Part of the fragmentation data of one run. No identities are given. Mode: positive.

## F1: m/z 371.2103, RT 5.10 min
107.0542;4.5
109.0741;3.6
145.0751;4.9
151.0514;4.3
157.0803;3.9
159.0907;3.4
175.0040;3.4
175.1272;3.6
199.0463;3.4
221.0303;4.3
239.0819;4.2
247.9154;6.7
269.9227;7.1
311.1864;7.3
313.1639;5.0
338.1726;4.3
369.1926;30.2
371.2090;100.0

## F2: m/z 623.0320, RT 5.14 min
269.9235;5.2
289.9290;4.9
290.9154;4.4
331.9425;9.9
351.9488;6.4
353.9469;3.7
393.9632;18.8
413.9697;11.7
415.9667;10.8
455.9825;16.2
457.9786;5.6
475.9892;19.2
477.9853;30.6
478.9813;3.6
540.0042;83.8
541.0072;8.7
558.0156;26.9
623.0319;100.0

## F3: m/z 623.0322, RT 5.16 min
289.9309;5.0
290.9142;3.7
331.9434;7.5
351.9509;7.3
353.9455;4.0
393.9630;17.8
413.9704;11.7
415.9651;11.1
455.9827;15.1
457.9782;6.3
475.9904;18.2
477.9852;30.5
540.0041;82.3
541.0076;9.0
558.0160;25.5
623.0319;100.0

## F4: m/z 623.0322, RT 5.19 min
287.9346;3.7
289.9301;6.1
290.9144;4.6
331.9440;9.1
351.9505;6.9
353.9460;4.0
393.9620;19.7
413.9702;12.3
415.9666;12.6
455.9821;17.2
457.9779;6.1
475.9908;19.8
477.9854;33.9
540.0037;87.8
541.0079;10.3
558.0148;27.4
623.0324;100.0

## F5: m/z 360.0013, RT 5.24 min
107.0535;78.2
119.0567;72.9
121.0746;83.9
123.0892;51.5
125.0683;49.8
133.0725;79.5
135.0893;55.5
147.0885;67.7
157.0732;58.5
163.0895;73.8
170.0851;59.8
215.1591;59.0
277.1233;48.9
285.1387;55.9
299.1898;53.3
301.2068;49.8
357.1943;86.0
358.1991;100.0

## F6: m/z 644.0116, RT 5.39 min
107.0548;2.8
138.0252;3.6
163.0520;2.5
167.0843;2.7
189.1038;3.0
307.1345;2.6
325.2062;2.5
327.2184;100.0
328.2228;22.3
329.2300;7.6
339.1797;8.8
341.1979;14.3
342.2021;3.5
343.1761;2.5
343.2125;8.4
344.2143;2.9
641.4008;3.3
644.0103;4.8

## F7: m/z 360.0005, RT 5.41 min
93.0388;40.6
107.0562;41.0
109.0716;49.5
135.0880;41.0
145.0766;68.0
161.1080;55.7
173.1080;77.9
183.0941;76.9
211.1311;50.0
223.1303;52.8
247.0683;39.6
281.1748;39.6
299.1867;64.2
301.1990;55.2
315.1516;41.0
341.1962;100.0
357.1902;66.6
358.2049;78.8

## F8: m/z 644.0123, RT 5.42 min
138.0271;2.6
153.0674;2.4
167.0526;2.1
175.0872;3.0
179.0859;2.2
309.2097;3.4
325.2001;3.1
327.2178;100.0
328.2227;25.7
338.2514;5.6
339.1837;6.2
341.1595;2.3
341.1984;11.0
343.2118;9.2
641.3754;2.8
641.4242;2.4
642.3666;2.2
644.0143;4.7

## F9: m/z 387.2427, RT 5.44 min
84.9241;7.5
135.0894;4.9
145.0759;4.9
173.1092;6.6
175.1288;4.6
185.1093;4.6
211.0494;6.7
229.0562;13.5
325.1662;6.1
327.2181;100.0
328.2218;17.0
329.1971;33.7
333.1617;4.5
343.1809;12.6
361.1956;13.6
371.1792;25.7
385.2261;17.7
387.2407;74.6

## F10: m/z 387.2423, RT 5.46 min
79.0198;4.5
135.0893;5.5
147.0936;5.8
185.1115;4.9
229.0567;3.8
287.0429;7.1
325.1994;9.2
327.2189;100.0
328.2224;14.7
329.2019;25.2
343.1833;9.2
355.2118;4.5
357.2324;14.2
359.1806;4.3
361.1947;7.1
371.1810;16.6
385.2260;16.0
387.2431;62.0

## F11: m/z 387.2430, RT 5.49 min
84.9264;17.1
95.0529;14.1
107.0554;23.9
119.0578;15.2
121.0724;28.9
133.0751;32.5
147.0907;27.7
159.0924;16.7
229.0153;15.2
241.1730;12.7
247.0264;14.3
327.2170;100.0
328.2206;15.4
357.2295;16.4
361.1915;15.4
371.1815;28.5
385.2270;78.0
387.2412;55.6

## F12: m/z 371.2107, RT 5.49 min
58.9225;1.9
107.0553;2.5
120.9501;1.5
133.0754;1.7
135.0472;1.5
157.0765;2.5
159.0910;1.6
187.0936;1.9
200.0766;1.7
223.0970;1.4
229.1089;1.4
247.9186;2.3
311.9381;1.7
325.1587;1.6
339.1833;1.7
355.9471;1.8
369.1975;2.4
371.2104;100.0

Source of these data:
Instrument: maXis
Run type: standard
Extract: dichloromethane-methanol (1:1)
Method: C18 reverse phase, ESI positive, maXis
Project: Sarcophyton coral samples from Palau
